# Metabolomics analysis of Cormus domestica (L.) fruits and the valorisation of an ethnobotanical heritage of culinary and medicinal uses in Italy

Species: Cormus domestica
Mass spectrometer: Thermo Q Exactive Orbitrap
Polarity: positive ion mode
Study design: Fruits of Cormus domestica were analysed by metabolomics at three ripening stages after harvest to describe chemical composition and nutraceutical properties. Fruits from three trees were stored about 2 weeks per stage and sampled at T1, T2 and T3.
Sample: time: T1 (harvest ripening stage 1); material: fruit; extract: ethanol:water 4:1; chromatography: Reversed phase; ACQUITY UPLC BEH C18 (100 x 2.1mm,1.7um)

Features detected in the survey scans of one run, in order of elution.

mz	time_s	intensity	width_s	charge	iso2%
320.2558	576	2.9e6	3	1	-
366.2920	576	1.1e6	3	-	-
495.3441	576	1.0e6	3	1	-
293.1719	577	3.1e6	3	1	-
200.2006	577	9.5e6	3	1	-
258.2789	577	5.2e6	3	1	-
222.1825	577	5.1e6	2	1	-
333.2031	577	1.9e6	3	1	-
295.1876	577	6.0e6	2	1	-
348.3256	577	5.9e6	3	1	-
273.2056	577	1.5e6	2	-	-
287.2213	577	1.3e6	3	-	-
240.2681	577	1.2e6	3	-	-
91.0543	577	3.8e6	3	1	-
91.0524	577	1.9e6	3	-	-
83.0815	577	1.9e6	3	-	-
293.2085	578	5.4e6	3	1	-
285.2420	578	2.9e6	3	1	-
271.2263	578	1.8e6	3	-	-
141.9583	578	1.7e6	3	-	-
162.9914	579	1.5e6	9	-	-
287.1978	580	1.4e6	3	-	-
473.3618	580	2.3e6	3	1	-
455.3512	580	1.8e6	3	1	-
366.2916	580	1.1e6	3	-	-
313.2345	580	1.0e6	6	-	-
365.2657	581	4.0e6	6	1	-
284.3308	581	1.4e6	3	1	-
296.2580	581	1.2e6	5	-	-
311.2188	582	6.5e6	3	1	-
318.2399	582	3.9e6	5	1	-
134.9962	582	8.4e6	52	1	-
279.1927	582	4.7e6	3	1	14
257.2107	582	2.6e6	3	1	-
303.1691	582	1.3e6	2	-	-
235.1663	582	1.3e6	2	-	-
379.2812	583	1.2e6	4	1	-
321.2396	583	9.4e6	3	1	-
313.2733	583	2.7e6	3	1	-
265.1770	583	1.7e6	3	-	-
157.0832	583	1.6e6	50	-	-
299.2577	583	1.5e6	4	-	-
281.2472	584	1.1e6	6	-	-
173.0781	584	1.4e6	17	-	-
305.2447	584	1.1e6	8	-	-
214.2161	584	2.0e6	2	-	-
340.2818	584	9.8e6	3	1	-
320.2556	584	6.9e6	3	1	-
280.2632	584	2.9e6	3	1	-
141.9583	584	1.7e6	13	-	-
255.2315	585	1.6e6	6	1	-
315.1927	585	1.0e7	2	1	-
310.2373	585	4.4e6	2	1	-
345.2032	585	1.8e6	4	1	-
107.0490	585	1.5e6	2	-	-
162.9913	585	1.4e6	2	-	-
311.1615	585	1.3e6	2	-	-
290.2323	585	4.8e6	2	1	-
231.1588	585	2.9e6	2	-	-
291.1929	585	2.0e6	3	1	-
302.2323	585	1.4e6	2	-	-
139.1115	585	1.3e6	3	-	-
228.2319	585	1.3e6	2	-	-
121.1010	585	1.0e6	3	-	-
361.2708	586	5.1e6	3	1	-
104.1068	586	1.9e6	3	-	-
349.2344	586	1.7e6	6	-	-
334.3100	586	1.6e6	2	1	-
305.1307	586	3.1e6	3	1	-
339.2890	586	3.0e6	3	1	-
466.2924	586	1.5e6	3	1	-
412.2427	586	1.4e6	3	2	-
269.2084	586	8.6e6	3	1	-
283.1488	586	4.7e6	2	1	-
149.0230	586	4.4e6	8	-	-
277.2160	586	4.2e6	2	-	-
247.2264	586	1.6e6	2	-	-
339.1903	586	1.3e6	2	-	-
179.1427	586	1.2e6	2	-	-
107.0701	586	1.1e6	3	-	-
456.2688	587	3.4e6	2	2	-
434.2557	587	2.4e6	3	2	-
453.7911	587	2.3e6	2	2	-
431.7781	587	1.5e6	3	2	-
375.2137	587	1.0e6	3	-	-
500.2949	587	4.6e6	2	2	-
478.2819	587	4.4e6	2	2	-
497.8173	587	3.1e6	2	2	-
519.8304	587	3.0e6	3	2	-
475.8042	587	2.6e6	3	2	-
342.2999	587	2.4e6	3	1	-
495.3416	587	1.2e6	3	2	-
517.3525	587	1.0e6	3	2	-
522.3080	587	4.1e6	2	2	-
544.3211	587	3.5e6	3	2	-
541.8435	587	2.7e6	3	2	-
563.8566	587	2.1e6	3	2	-
162.9914	587	1.2e6	3	-	-
566.3342	588	3.3e6	2	2	-
588.3472	588	2.8e6	2	2	-
